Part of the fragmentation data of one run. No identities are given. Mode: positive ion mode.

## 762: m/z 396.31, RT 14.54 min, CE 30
63.9065[49.2], 151.1342[51.5], 173.0705[46.5], 191.0459[51.5], 197.9933[57.9]
203.2535[55.2], 209.2177[50.7], 253.8728[49.1], 275.0451[48.2], 280.1387[48.7]
283.7416[100.0], 293.0048[45.9], 315.8064[49.0], 369.7986[53.6]

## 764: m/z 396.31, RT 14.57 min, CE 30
51.0425[56.8], 54.9367[56.5], 64.8860[58.5], 90.0639[59.5], 102.9106[65.5]
175.9157[56.3], 218.2119[54.2], 231.8876[59.3], 248.3017[59.5], 283.7426[100.0]
326.8783[62.0], 356.8704[54.4], 378.7549[57.8], 394.3598[54.7]

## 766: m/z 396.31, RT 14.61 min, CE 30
59.0721[41.9], 64.0309[49.0], 102.8945[43.8], 109.0794[48.3], 129.8737[47.2]
132.8715[46.8], 181.2333[47.9], 191.7949[46.4], 245.0809[40.6], 283.7421[100.0]
314.0624[48.8], 334.2071[42.6], 351.8279[43.6], 386.3290[52.3]

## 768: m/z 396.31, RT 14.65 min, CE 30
56.9228[22.8], 69.9839[24.8], 70.9359[34.0], 86.9217[24.3], 122.9503[27.4]
148.1458[22.3], 148.1554[27.5], 174.0903[26.6], 211.0193[23.4], 218.0798[24.5]
283.7408[100.0], 356.0846[23.2]

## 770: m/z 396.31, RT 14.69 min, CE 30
70.9360[36.8], 75.9722[31.5], 103.9124[30.3], 107.9264[30.7], 146.0172[32.1]
152.9555[32.4], 161.9827[32.2], 198.8486[33.9], 263.9883[32.1], 283.7419[100.0]
286.1081[30.1], 301.3489[31.7], 315.8065[31.7], 342.2401[32.4]

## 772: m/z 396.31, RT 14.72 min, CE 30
85.8852[37.6], 88.9580[33.1], 113.0412[45.6], 146.9054[40.1], 164.9221[35.0]
176.7832[34.7], 176.8000[34.4], 190.1651[33.4], 239.1049[38.8], 268.2299[37.2]
283.7411[100.0], 329.8845[43.2]

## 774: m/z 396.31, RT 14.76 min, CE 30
60.0719[57.8], 71.9361[50.7], 76.0197[57.6], 85.0023[51.5], 89.0673[57.7]
97.9403[50.1], 128.0422[55.3], 149.8871[60.0], 151.9677[49.4], 191.1896[61.6]
198.8946[54.6], 283.7422[100.0], 290.3118[55.2], 327.9163[64.1]

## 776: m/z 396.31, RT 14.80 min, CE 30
59.0622[38.0], 74.0516[36.7], 88.0573[35.0], 102.0859[39.8], 113.9738[39.4]
139.1698[35.2], 167.0889[40.8], 183.7844[38.5], 202.2398[42.6], 226.9407[44.4]
283.7419[100.0], 298.1505[36.1], 306.0013[41.7], 355.4241[34.8]

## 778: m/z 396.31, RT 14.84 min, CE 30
51.9607[59.2], 61.0554[47.4], 73.0738[48.7], 81.0250[39.6], 82.1027[38.8]
156.0206[42.4], 165.1515[47.4], 176.8305[41.3], 245.8320[47.3], 283.7422[100.0]
289.8026[40.1], 315.8048[46.2], 316.1358[45.4], 343.3058[45.7]

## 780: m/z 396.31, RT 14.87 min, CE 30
113.0083[38.5], 116.9596[33.4], 157.8320[36.2], 217.8696[40.6], 267.7292[35.2]
283.7414[100.0], 298.2431[49.7], 368.2801[34.6], 390.9860[34.3]

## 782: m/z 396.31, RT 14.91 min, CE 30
59.9292[76.1], 63.0601[70.9], 77.9710[82.8], 94.9597[82.1], 159.0874[73.4]
202.2160[75.3], 245.1354[89.7], 268.9515[75.6], 283.7413[100.0], 285.9974[74.4]
318.7410[73.3], 327.7007[75.7], 332.6768[87.3], 377.2057[70.6]

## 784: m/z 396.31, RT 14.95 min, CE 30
54.8956[41.2], 58.9013[41.8], 59.9310[44.4], 70.9356[49.6], 91.8782[39.6]
112.1053[39.7], 133.1630[42.1], 136.8264[50.3], 144.0913[40.7], 280.0494[40.3]
283.7412[100.0], 293.8701[45.8], 312.7356[41.2], 384.7090[48.9]

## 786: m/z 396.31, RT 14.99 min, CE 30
53.9159[28.7], 57.9092[27.8], 61.9073[32.9], 70.9359[35.4], 102.9087[28.5]
121.8899[34.6], 148.8840[28.6], 151.1659[27.1], 210.9151[34.9], 277.0490[32.9]
281.3290[26.6], 283.7418[100.0], 291.7297[31.4], 296.1568[28.9]

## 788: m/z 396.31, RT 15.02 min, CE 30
55.9188[41.5], 57.9437[36.5], 70.0693[42.7], 129.9458[39.1], 146.9105[40.5]
168.0359[48.7], 171.1585[37.9], 264.0416[39.6], 277.8861[37.6], 283.7410[100.0]
295.7346[37.8], 306.2246[42.8], 313.7799[40.0], 335.2516[41.0]

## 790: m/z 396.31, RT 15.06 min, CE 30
50.8983[32.3], 70.9360[44.6], 83.1168[37.1], 98.0121[29.6], 109.1118[30.8]
137.1776[35.8], 138.9767[33.1], 147.9433[30.1], 174.9806[30.1], 197.0212[30.2]
198.9064[32.7], 221.9276[30.5], 244.9862[30.1], 283.7416[100.0]

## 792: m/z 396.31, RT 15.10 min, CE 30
71.0207[34.6], 72.9551[33.4], 75.0953[36.4], 88.1061[37.6], 104.8705[34.8]
108.9936[30.1], 166.1192[34.9], 219.0040[34.6], 235.8689[33.7], 283.7415[100.0]
297.1498[34.4], 361.9730[31.9]

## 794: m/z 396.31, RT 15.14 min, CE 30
54.8958[24.6], 56.9953[23.9], 70.9358[32.0], 71.1029[25.0], 74.8904[28.6]
85.9107[26.1], 114.0108[23.8], 116.8941[26.8], 128.1105[29.7], 178.1670[29.0]
283.7416[100.0], 291.7345[24.2], 323.2079[24.5], 354.9442[26.3]

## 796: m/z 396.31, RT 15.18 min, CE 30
50.0747[21.4], 53.0020[25.8], 106.0548[24.2], 120.9060[26.3], 283.7419[100.0]
299.9392[27.3], 303.2618[24.1], 345.7372[26.7], 352.0913[25.9], 355.7599[23.0]
367.0762[27.7], 386.1827[24.2]

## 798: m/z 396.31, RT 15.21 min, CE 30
73.0661[34.8], 107.9546[35.0], 115.9180[39.9], 117.1541[35.2], 137.8294[33.7]
234.7666[33.6], 241.8029[45.8], 245.2576[40.4], 281.3279[31.9], 283.7425[100.0]
291.8216[39.4], 322.8440[37.9]

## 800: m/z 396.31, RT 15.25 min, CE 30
52.0035[44.7], 55.9340[47.3], 114.1219[50.2], 127.8475[45.7], 131.0380[51.9]
142.0689[47.3], 166.8989[45.6], 177.8629[47.5], 189.7977[50.7], 196.2019[49.6]
227.9138[45.4], 283.7418[100.0], 324.3846[43.1], 380.2536[45.9]

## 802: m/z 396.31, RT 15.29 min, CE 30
71.0631[46.3], 71.9390[52.0], 139.9072[47.1], 151.0406[50.1], 163.7972[46.2]
169.9836[46.8], 189.0907[49.9], 203.9568[54.7], 221.8648[53.7], 270.0515[56.1]
283.7419[100.0], 372.8091[53.5], 372.9382[49.5], 390.0960[45.6]

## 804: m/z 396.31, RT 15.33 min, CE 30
55.9840[42.4], 62.9794[41.9], 75.9235[37.9], 85.8780[34.3], 95.1325[35.1]
95.9990[42.7], 107.9888[41.2], 153.1697[36.3], 191.0492[38.8], 220.8024[35.4]
237.0451[38.5], 281.2819[37.4], 283.7423[100.0], 349.3650[41.7]

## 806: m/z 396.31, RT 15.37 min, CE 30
59.0781[29.7], 78.1002[31.7], 94.8715[30.1], 125.0055[33.1], 132.1559[31.8]
156.1608[29.8], 171.0080[34.9], 245.7342[30.9], 270.1297[31.6], 283.7421[100.0]
285.1652[31.4], 295.9614[31.0], 309.1229[32.6], 365.4014[31.4]

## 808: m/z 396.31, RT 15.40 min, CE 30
62.9315[74.3], 93.0227[57.5], 100.0985[58.7], 115.1040[63.2], 116.8718[60.6]
133.9025[69.7], 140.9749[59.9], 172.1969[83.2], 174.1855[65.6], 247.7861[67.1]
283.7415[100.0], 324.3785[58.9], 326.1308[64.1], 373.2609[65.7]

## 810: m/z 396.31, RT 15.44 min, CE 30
65.0356[39.2], 66.9844[38.6], 76.0292[35.5], 78.1135[37.0], 99.8824[38.6]
102.8556[45.1], 140.9413[34.8], 164.9084[36.8], 165.9393[38.4], 180.1395[38.6]
254.8830[40.9], 255.0598[39.0], 272.9805[34.9], 283.7427[100.0]

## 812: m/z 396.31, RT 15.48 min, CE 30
70.9356[36.1], 80.0392[24.1], 101.9615[24.9], 114.8876[31.8], 157.8736[24.4]
218.9045[32.5], 241.8066[29.3], 258.7117[27.7], 272.9706[24.3], 283.7425[100.0]
353.3234[27.7], 357.6651[22.7], 377.7368[25.5]

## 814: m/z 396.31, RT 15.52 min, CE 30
63.0139[35.2], 68.0321[43.4], 102.1026[45.2], 104.0518[38.7], 138.9550[37.2]
170.9226[36.0], 237.2669[38.2], 283.7410[100.0], 305.0829[37.0], 337.3498[35.9]
346.8040[36.4], 364.2997[49.7], 386.4475[33.7]

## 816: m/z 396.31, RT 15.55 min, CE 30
63.9808[30.4], 73.0861[34.3], 74.9540[36.2], 95.0981[30.6], 127.0455[31.4]
130.0823[32.2], 163.0893[34.6], 170.1191[35.1], 194.8162[32.8], 283.7420[100.0]
311.2650[32.8], 343.1329[29.8], 352.0857[36.5], 386.9711[33.3]

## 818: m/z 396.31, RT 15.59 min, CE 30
59.0257[36.2], 61.0639[35.5], 112.9508[37.5], 116.1406[34.4], 143.1059[34.3]
203.1010[35.7], 211.2193[34.8], 250.2143[37.3], 253.0357[39.3], 256.1042[36.0]
260.8148[35.6], 283.7418[100.0], 294.2450[40.9], 315.8335[40.7]

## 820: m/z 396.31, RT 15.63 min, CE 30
61.9788[39.5], 65.0170[40.2], 84.9548[43.4], 115.8738[38.0], 117.8707[41.5]
122.8826[40.4], 134.0557[37.2], 176.8448[36.9], 192.0336[41.5], 255.3058[37.1]
266.3242[43.7], 283.7424[100.0], 286.0925[36.0], 310.2678[41.1]

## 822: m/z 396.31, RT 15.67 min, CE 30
69.0547[31.5], 164.8824[31.5], 172.0212[32.4], 183.1951[43.4], 186.7906[32.3]
196.2118[33.3], 198.9258[31.9], 274.3293[33.3], 283.7422[100.0], 284.9471[38.1]
285.1358[36.2], 294.8629[30.7], 304.6765[31.2]

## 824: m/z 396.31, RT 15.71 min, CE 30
60.9363[33.0], 66.0710[36.4], 67.9311[40.6], 69.9985[33.3], 85.9228[34.8]
85.9672[37.4], 107.8516[34.6], 157.9217[32.4], 183.0640[33.5], 217.9021[32.4]
261.1188[32.6], 283.7413[100.0], 305.2785[33.5], 391.4229[38.0]

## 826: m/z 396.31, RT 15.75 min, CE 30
64.9012[33.9], 76.8887[36.6], 76.9159[34.5], 88.1018[37.8], 89.0018[36.5]
89.9446[34.8], 97.9309[35.4], 130.9486[35.1], 156.1958[37.0], 239.1925[38.2]
278.7119[43.8], 283.7418[100.0], 345.8618[34.5], 394.4599[40.0]

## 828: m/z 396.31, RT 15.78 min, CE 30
63.0961[20.9], 63.8826[23.0], 70.9358[41.9], 123.0205[22.1], 140.0127[24.6]
158.0910[23.1], 170.9591[23.7], 191.0644[21.5], 197.9622[25.8], 205.0620[20.9]
219.0600[25.9], 281.3323[24.9], 283.7420[100.0], 310.0525[23.2]

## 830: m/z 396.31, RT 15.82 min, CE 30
99.0907[37.8], 110.0023[41.5], 127.9066[41.0], 174.2271[42.6], 183.2033[37.3]
200.9441[46.3], 225.7473[39.8], 248.8625[37.3], 250.1379[40.2], 283.7419[100.0]
310.8492[41.9], 333.0046[37.9], 334.3423[44.9], 345.0842[38.5]

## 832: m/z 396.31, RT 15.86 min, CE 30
56.0347[26.0], 69.8828[29.4], 111.8574[28.2], 117.0486[28.7], 139.1606[27.7]
221.1896[25.8], 223.9915[26.9], 240.1904[27.1], 249.0657[25.1], 276.8195[26.7]
283.7409[100.0], 287.3187[29.7], 336.0353[26.9], 384.7552[25.8]

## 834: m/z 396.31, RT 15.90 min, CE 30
70.9356[56.7], 91.0293[41.2], 94.1069[33.6], 110.1244[34.8], 129.0360[38.6]
150.8096[37.8], 199.8458[34.7], 206.0955[36.9], 283.7418[100.0], 289.9385[34.9]
301.3256[43.6], 347.2195[35.6], 360.9518[34.7], 363.9328[39.0]

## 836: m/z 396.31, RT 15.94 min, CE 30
71.9512[54.4], 95.0106[54.6], 108.8909[62.4], 171.7860[62.6], 181.8875[65.2]
217.9347[59.1], 219.9006[54.4], 221.8989[53.7], 245.1123[53.2], 247.1139[67.3]
283.7413[100.0], 292.8945[64.4], 297.8442[68.4], 338.2246[57.8]

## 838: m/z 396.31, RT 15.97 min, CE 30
50.9427[46.1], 50.9666[45.4], 67.8818[50.7], 68.0932[42.0], 78.0628[44.1]
98.0789[43.6], 101.0681[49.0], 189.2398[41.9], 215.0719[51.7], 250.9529[54.6]
258.8192[47.1], 283.7419[100.0], 329.7440[46.7], 385.8225[42.7]

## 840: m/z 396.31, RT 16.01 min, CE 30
52.9536[24.9], 60.0802[26.0], 70.9104[25.0], 142.1763[22.7], 191.9761[28.8]
225.8769[27.6], 261.9347[25.1], 283.7411[100.0], 311.0724[31.3], 315.0238[28.8]
347.7035[24.5], 369.7579[30.4]

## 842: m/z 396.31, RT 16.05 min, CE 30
53.0362[24.3], 65.9458[28.4], 70.9358[31.1], 114.9069[26.8], 123.9195[26.5]
158.8877[27.7], 168.9806[24.8], 215.0069[24.0], 240.2014[31.4], 270.3289[27.9]
283.7417[100.0], 302.7332[30.5], 346.3973[29.6], 360.2454[28.3]

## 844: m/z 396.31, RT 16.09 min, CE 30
70.9359[44.8], 96.9566[29.2], 128.0993[33.9], 197.1970[31.9], 209.8981[33.8]
212.1448[28.1], 240.8164[32.8], 277.1614[30.2], 283.3154[29.7], 283.7417[100.0]
304.6851[35.1], 304.8373[33.7], 384.8731[29.3], 388.4446[32.2]

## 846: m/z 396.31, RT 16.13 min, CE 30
50.9368[62.9], 75.9508[53.4], 120.0922[66.2], 130.8293[69.0], 167.9958[53.7]
176.9426[55.8], 181.7817[60.1], 196.1071[58.2], 198.7782[54.4], 208.9794[52.5]
278.3473[52.9], 283.7415[100.0], 322.9956[53.2], 392.0667[54.2]

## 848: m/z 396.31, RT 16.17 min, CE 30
65.9348[31.7], 70.9357[29.5], 75.0092[29.2], 121.9484[33.9], 160.8025[33.3]
172.9365[30.1], 200.9535[30.1], 220.2210[29.1], 221.9733[31.2], 240.0170[31.2]
250.9496[33.4], 271.9134[34.6], 283.7417[100.0], 283.8381[33.3]

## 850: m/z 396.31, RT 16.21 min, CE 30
53.9063[36.6], 73.0995[33.4], 78.9976[43.3], 148.1886[36.3], 173.8456[32.4]
178.1080[35.2], 216.0213[52.1], 234.8677[33.3], 235.1068[30.9], 283.7419[100.0]
287.6869[33.5], 293.9430[33.3], 310.2386[31.2], 348.7040[32.6]

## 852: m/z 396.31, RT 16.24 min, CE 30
61.0055[23.1], 66.8851[23.8], 80.9418[28.2], 138.1691[26.8], 173.9912[29.2]
200.2556[28.2], 207.8527[35.2], 247.1320[27.4], 263.1897[30.7], 283.7422[100.0]
305.9291[29.6]

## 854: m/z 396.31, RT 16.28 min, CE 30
59.0635[76.6], 91.8634[69.7], 140.0211[73.8], 176.8941[78.9], 190.7949[73.2]
198.9738[63.3], 227.8618[84.5], 243.1814[70.7], 283.7421[100.0], 302.8676[72.1]
358.1358[76.3], 361.1172[75.0]

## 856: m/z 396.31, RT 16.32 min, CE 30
63.9576[58.5], 74.9177[76.4], 86.9249[61.7], 125.8893[66.9], 155.8410[60.4]
179.0898[64.0], 179.2039[58.3], 181.7883[62.3], 190.9728[63.5], 257.0740[63.6]
280.7197[58.2], 283.7423[100.0], 346.2527[64.4], 381.9001[68.5]

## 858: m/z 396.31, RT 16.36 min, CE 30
59.8917[35.4], 69.0882[34.5], 85.0431[36.4], 88.0725[36.6], 109.9143[38.4]
110.9422[37.0], 171.9178[37.6], 188.0990[46.7], 197.1962[45.6], 198.9582[31.3]
216.8184[43.6], 231.0907[29.7], 249.2414[35.8], 283.7415[100.0]

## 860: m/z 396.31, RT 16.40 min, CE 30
56.9908[40.4], 65.9023[42.5], 65.9122[40.0], 68.0744[53.0], 74.0490[40.0]
97.1059[47.2], 129.8255[44.8], 219.8951[43.4], 242.2224[46.9], 271.9767[39.3]
283.7419[100.0], 314.8839[43.5], 320.1987[41.2], 332.2752[42.0]

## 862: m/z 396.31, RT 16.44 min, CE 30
63.9853[50.0], 80.0684[50.7], 80.1005[49.4], 123.1240[54.8], 144.0320[53.2]
163.1227[47.9], 187.8905[49.9], 220.8984[48.0], 241.8215[50.0], 254.9644[60.3]
283.7409[100.0], 287.7659[61.0], 320.1112[50.9], 369.9056[47.9]

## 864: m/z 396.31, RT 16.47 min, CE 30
70.9357[30.8], 95.9762[28.3], 106.8632[27.4], 127.0215[26.7], 163.9864[30.6]
209.2396[30.7], 211.2702[26.9], 211.8781[27.2], 260.0395[29.4], 271.7359[29.5]
283.7411[100.0], 294.1674[30.4], 383.7702[30.5], 385.8113[27.3]

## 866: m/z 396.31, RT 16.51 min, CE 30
70.9358[48.4], 76.8931[36.3], 86.1156[31.2], 119.9286[31.5], 136.9931[31.0]
147.8601[31.6], 175.9200[31.6], 179.0821[30.8], 181.7946[31.2], 191.0711[35.7]
216.2060[36.2], 229.8222[35.9], 249.0955[31.1], 283.7412[100.0]

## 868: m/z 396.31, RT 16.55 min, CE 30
65.0285[30.9], 65.0766[28.1], 67.9898[28.3], 94.1323[32.6], 161.9675[30.4]
179.1237[26.5], 198.7947[29.9], 228.7715[28.2], 234.2318[26.8], 283.7416[100.0]
286.8894[30.1]

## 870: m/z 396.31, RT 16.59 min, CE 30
70.9357[37.6], 93.1253[32.1], 95.1199[29.0], 120.0056[30.3], 180.9084[31.2]
208.0847[37.0], 242.1019[34.0], 254.1449[31.1], 259.9049[30.2], 263.2072[28.7]
283.7410[100.0], 303.2950[29.0], 368.3029[34.7], 380.4099[32.1]

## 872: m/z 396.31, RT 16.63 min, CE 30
61.9100[51.3], 63.0038[42.3], 97.0648[51.0], 112.0268[43.5], 131.0297[45.0]
150.9334[44.5], 151.8493[44.1], 189.2293[46.2], 191.0679[44.5], 263.3279[44.4]
276.6966[46.2], 281.0426[43.3], 283.7407[100.0], 385.3336[49.4]

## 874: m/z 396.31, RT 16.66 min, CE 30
92.8920[31.9], 94.1038[32.8], 97.0056[37.1], 104.0672[37.6], 120.1567[29.8]
128.0744[30.8], 149.8268[30.2], 221.0724[30.6], 250.7561[38.7], 283.7433[100.0]
284.9128[29.7], 337.1689[40.4], 337.8210[32.7], 374.0858[29.2]

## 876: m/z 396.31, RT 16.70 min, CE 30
74.0897[48.5], 83.0144[53.8], 105.9803[50.0], 112.1418[61.2], 115.1410[58.2]
125.0734[51.8], 154.9494[53.2], 164.1620[56.7], 221.1374[48.8], 243.7935[49.3]
244.7577[48.5], 283.7415[100.0], 307.7740[54.6], 354.2180[56.2]

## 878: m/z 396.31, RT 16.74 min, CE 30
53.0098[40.0], 83.9142[41.2], 85.9130[42.3], 94.0664[35.5], 111.0363[39.0]
111.8773[36.5], 142.0505[38.8], 218.1003[42.8], 225.9274[38.3], 283.7403[100.0]
284.2544[45.5], 325.9482[46.6], 333.8610[38.6], 377.3026[38.5]

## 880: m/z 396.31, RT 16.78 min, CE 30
60.0181[41.3], 100.8923[49.4], 120.0774[44.4], 141.8182[48.6], 158.8739[42.1]
171.2045[42.0], 217.1168[54.8], 252.0676[49.8], 272.1435[40.2], 283.7425[100.0]
351.2952[46.7], 391.3549[51.1]

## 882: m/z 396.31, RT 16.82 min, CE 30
53.0232[25.3], 55.0465[22.7], 56.0650[21.2], 57.9245[23.4], 77.0816[24.8]
80.8716[29.6], 92.0281[22.8], 93.9827[31.5], 95.0677[31.8], 116.0609[26.4]
218.0191[30.6], 248.2506[24.4], 248.2835[27.5], 283.7416[100.0]

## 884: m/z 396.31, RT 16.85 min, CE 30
67.0604[41.6], 71.9540[34.0], 76.9980[40.2], 127.1476[40.9], 170.9292[48.8]
205.8205[42.1], 223.9980[43.0], 262.2229[41.4], 282.8513[52.0], 283.7399[100.0]
298.1200[36.2], 327.9477[40.4], 328.1809[44.3], 362.1440[42.3]

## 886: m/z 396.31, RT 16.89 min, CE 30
53.0549[26.3], 55.9525[28.9], 61.9681[26.4], 77.0757[28.8], 85.9173[28.2]
97.9120[30.0], 170.8913[28.9], 185.8432[30.8], 214.1802[29.8], 265.0446[28.8]
283.7418[100.0], 333.7643[26.3], 353.3494[29.6], 362.9132[37.9]

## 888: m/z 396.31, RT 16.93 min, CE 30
50.9593[34.0], 61.9014[31.4], 65.0448[39.7], 67.0648[34.9], 68.0969[34.7]
149.9073[36.7], 175.1122[39.2], 188.9456[40.5], 283.7411[100.0], 320.1157[46.9]
323.2189[41.1], 333.1880[34.6], 359.0081[45.7]

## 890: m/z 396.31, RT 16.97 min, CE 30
68.9145[23.7], 69.9970[23.7], 70.9358[30.9], 80.9269[25.3], 123.9644[28.1]
131.8440[24.9], 137.9780[24.6], 144.9962[24.2], 238.2189[22.8], 240.7773[28.6]
247.2710[27.9], 247.3130[27.5], 283.7414[100.0], 391.8374[23.1]

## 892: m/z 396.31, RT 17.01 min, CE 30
67.0363[50.4], 69.9081[61.0], 77.0107[50.5], 105.9745[53.1], 117.0471[49.8]
134.0132[50.6], 191.0681[65.7], 198.9091[53.0], 241.0966[51.0], 272.7700[51.7]
283.7412[100.0], 286.3129[48.4], 294.8981[50.9], 303.9299[48.0]

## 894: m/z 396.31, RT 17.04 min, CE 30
89.9805[25.9], 103.9206[27.0], 125.0523[26.8], 158.1634[28.0], 235.8799[28.7]
253.9279[31.3], 283.7417[100.0]

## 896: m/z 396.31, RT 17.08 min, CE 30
56.9449[36.7], 57.9535[32.9], 83.0239[35.9], 92.8866[32.4], 140.8911[34.1]
181.1142[33.3], 192.1479[32.2], 226.7589[33.4], 283.7406[100.0], 321.3369[38.5]
366.1623[32.8], 369.0310[36.6], 383.1616[34.3], 394.2379[45.8]

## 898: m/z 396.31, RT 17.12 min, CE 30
90.0046[41.8], 97.0584[47.9], 103.8892[51.6], 126.8971[45.0], 128.0467[41.2]
170.8419[43.2], 265.8983[44.7], 283.7422[100.0], 286.9211[42.0], 294.9551[40.5]
310.2892[43.9], 316.1246[42.3], 355.3250[46.4], 372.7212[43.1]

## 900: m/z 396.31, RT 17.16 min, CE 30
54.9288[28.1], 70.9358[36.2], 103.0500[30.8], 121.1062[29.2], 131.0652[30.5]
165.8813[28.9], 179.0285[30.8], 191.8250[30.0], 252.8980[32.8], 283.7416[100.0]
286.9579[35.4], 332.1769[33.5], 364.6949[28.0], 391.3124[28.5]

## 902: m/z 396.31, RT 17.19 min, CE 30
55.8968[37.5], 66.0849[39.6], 68.9786[42.2], 73.8752[35.8], 74.0142[33.9]
119.9504[36.4], 162.9054[34.7], 166.0348[38.5], 268.7589[35.8], 283.7420[100.0]
290.9714[36.5], 313.0967[35.4], 322.3808[37.7], 338.0262[35.1]

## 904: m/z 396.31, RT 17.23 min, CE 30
53.9027[28.8], 67.0833[30.2], 70.0724[29.6], 87.8712[25.2], 107.8535[26.7]
136.8852[25.3], 207.9122[24.4], 235.0058[25.4], 280.8510[25.9], 283.7419[100.0]
284.0989[28.3], 341.8289[25.0], 348.0062[25.8]

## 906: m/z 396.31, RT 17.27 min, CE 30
69.8991[45.3], 78.9619[50.7], 114.1059[51.0], 116.0189[39.6], 166.8024[44.0]
240.2887[40.1], 249.8561[38.7], 268.0821[45.2], 270.1712[39.1], 283.7406[100.0]
287.3407[40.2], 289.8082[50.9], 300.3580[41.4], 321.8891[45.3]

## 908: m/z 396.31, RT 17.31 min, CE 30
70.9356[52.6], 84.9622[40.0], 90.9326[40.8], 102.9743[44.2], 113.9997[40.7]
126.9544[45.3], 136.8902[51.1], 183.9191[42.0], 188.8376[42.5], 200.7730[40.9]
207.1280[40.8], 283.7421[100.0], 285.7500[40.9], 375.1352[44.0]

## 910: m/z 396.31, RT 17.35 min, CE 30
77.8791[43.0], 84.0542[49.6], 91.9620[42.9], 123.1546[50.9], 145.1173[51.1]
151.9352[47.9], 160.9693[48.4], 206.7571[44.3], 239.8178[43.5], 241.8167[44.3]
283.7421[100.0], 286.7959[49.6], 373.2770[44.7], 374.7897[43.9]

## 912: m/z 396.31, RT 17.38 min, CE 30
50.0649[26.9], 52.0031[30.3], 62.9527[25.6], 87.0197[25.0], 96.1219[27.6]
114.9403[26.4], 122.0436[26.6], 144.0947[26.1], 145.8904[34.4], 174.0156[25.8]
186.9493[26.3], 235.8961[25.2], 283.7417[100.0], 317.8652[24.9]

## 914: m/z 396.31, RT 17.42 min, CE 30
63.0641[38.5], 87.9163[34.8], 111.1433[37.1], 169.0640[47.5], 183.8021[32.3]
193.8267[44.4], 197.1581[37.4], 235.7646[38.9], 249.0102[35.5], 282.9045[40.0]
283.7415[100.0], 372.7321[34.1]

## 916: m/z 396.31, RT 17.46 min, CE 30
58.9841[28.0], 63.9645[26.4], 86.9051[29.7], 116.0338[24.7], 136.9567[25.4]
139.1848[28.7], 147.0720[25.8], 175.7920[26.3], 176.9388[25.1], 241.8182[36.6]
251.8956[25.2], 283.7412[100.0], 339.7881[26.2], 386.8778[32.7]

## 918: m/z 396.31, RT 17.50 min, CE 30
73.9626[23.8], 110.9755[26.7], 116.0625[24.8], 118.0248[31.6], 132.9854[23.9]
143.8881[28.8], 158.8230[26.9], 173.0598[26.8], 189.8792[28.1], 211.0728[24.7]
230.0207[28.1], 283.7414[100.0], 340.0641[24.5], 357.0925[24.5]

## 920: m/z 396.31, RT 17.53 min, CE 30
78.9843[22.5], 118.9880[25.2], 141.0359[29.0], 157.8462[25.0], 188.2411[23.9]
215.8575[23.6], 220.0705[27.2], 221.8535[22.9], 236.8808[28.1], 283.7420[100.0]
289.0935[24.4], 332.8120[24.0], 341.0815[24.0], 390.8442[29.1]

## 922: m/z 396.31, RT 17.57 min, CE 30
79.1075[33.6], 83.9611[34.1], 98.1129[33.6], 104.0696[31.2], 106.1105[34.4]
112.9282[38.7], 161.1736[33.1], 183.8396[32.8], 217.2487[30.6], 224.2544[31.9]
274.2221[33.6], 283.7416[100.0], 295.1014[33.7], 348.0430[31.1]

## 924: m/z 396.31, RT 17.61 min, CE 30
59.9985[57.6], 68.8976[47.6], 93.9810[39.9], 97.9017[44.8], 116.8767[43.0]
161.9831[42.5], 168.9930[46.0], 196.0514[42.7], 223.9834[51.8], 256.7513[40.2]
283.7421[100.0], 287.1538[47.9], 339.4200[43.2], 345.0886[41.4]

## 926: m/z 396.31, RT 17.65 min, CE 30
62.9135[25.3], 69.0923[27.6], 69.9922[26.0], 70.9362[29.1], 82.0201[25.6]
95.8937[25.0], 101.1038[25.6], 164.2016[29.6], 206.1608[27.9], 236.9507[27.2]
255.2431[30.8], 282.2112[30.4], 283.7413[100.0], 386.9574[30.6]

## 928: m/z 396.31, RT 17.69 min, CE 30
58.9956[30.6], 61.0687[28.5], 67.9396[31.2], 111.9935[30.3], 114.0026[29.0]
126.9393[30.5], 134.9875[32.6], 138.9380[28.5], 165.1213[31.9], 180.2160[27.7]
247.2379[28.3], 283.7421[100.0], 376.9136[40.2], 381.3139[27.7]

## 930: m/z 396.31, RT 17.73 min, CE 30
81.0952[40.2], 85.0154[37.1], 108.8653[37.5], 114.0512[40.5], 133.9224[36.9]
144.0603[40.2], 154.2021[36.7], 160.9230[39.1], 171.1958[39.3], 183.1590[36.7]
273.8274[41.8], 275.9417[38.6], 283.7412[100.0], 326.1074[40.6]

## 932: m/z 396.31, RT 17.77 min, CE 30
52.0128[25.7], 53.0665[29.2], 78.0150[27.0], 81.1055[29.5], 103.9457[27.3]
105.0231[26.2], 127.9818[27.8], 180.2090[27.2], 205.8658[26.5], 231.1513[27.5]
253.9213[29.9], 283.0853[25.5], 283.7428[100.0], 327.9226[25.5]

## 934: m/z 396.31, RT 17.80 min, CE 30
77.1088[35.5], 106.0173[37.9], 110.9600[37.8], 130.8736[35.0], 148.9076[39.5]
158.0243[38.1], 158.8802[34.1], 174.9967[35.5], 177.1295[35.5], 210.1115[39.1]
239.2334[39.8], 256.2853[35.0], 283.7415[100.0], 304.2792[37.7]

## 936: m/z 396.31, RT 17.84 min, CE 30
55.9925[39.3], 121.1079[35.2], 124.9613[37.9], 132.8890[41.4], 153.8863[42.3]
167.9091[34.2], 246.7844[35.2], 277.9231[41.1], 283.7419[100.0], 367.0344[34.1]

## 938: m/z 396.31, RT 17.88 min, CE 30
66.8999[27.5], 89.0088[29.2], 128.8310[28.6], 162.0754[26.1], 177.9184[29.2]
199.2548[26.8], 237.1615[30.0], 270.9937[26.2], 283.7417[100.0], 336.7944[25.8]
337.2609[28.2], 345.9591[26.0], 352.6619[25.5], 357.0631[26.1]

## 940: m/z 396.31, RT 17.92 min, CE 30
54.9849[32.7], 84.8709[30.4], 85.0409[32.1], 102.9103[30.2], 108.0071[32.4]
153.8755[32.1], 191.1661[31.6], 204.9336[32.4], 233.9626[33.2], 253.9987[29.8]
283.7415[100.0], 317.3538[29.8], 348.7082[30.3], 388.8180[33.4]

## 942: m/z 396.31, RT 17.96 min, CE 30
63.9378[53.9], 86.9281[52.4], 88.1230[46.6], 101.1036[61.0], 130.0980[56.4]
133.9529[51.5], 192.2371[49.9], 209.9001[53.9], 229.7824[51.6], 235.9235[52.1]
243.0971[64.5], 271.7114[76.3], 283.7428[100.0], 377.6981[45.5]

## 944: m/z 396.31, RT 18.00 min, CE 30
53.9883[51.1], 61.0080[50.5], 74.0753[55.0], 98.0958[47.5], 141.8819[51.2]
144.1188[47.5], 212.0819[47.8], 261.7814[50.7], 272.2127[47.9], 273.0927[51.8]
277.9911[54.9], 283.7423[100.0], 350.9407[48.3], 382.9052[47.4]

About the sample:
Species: Homo sapiens
Instrument: Thermo LTQ XL
Method: reversed phase C18 UPLC, LTQ XL
Material: lung tissue
Sample: chromatography: Reversed phase; ACQUITY UPLC BEH C18 (50 x 2.1mm,1.7um)
Study: Tissue Lipidomic Profiling for Detection of Non-Small Cell Lung Cancer
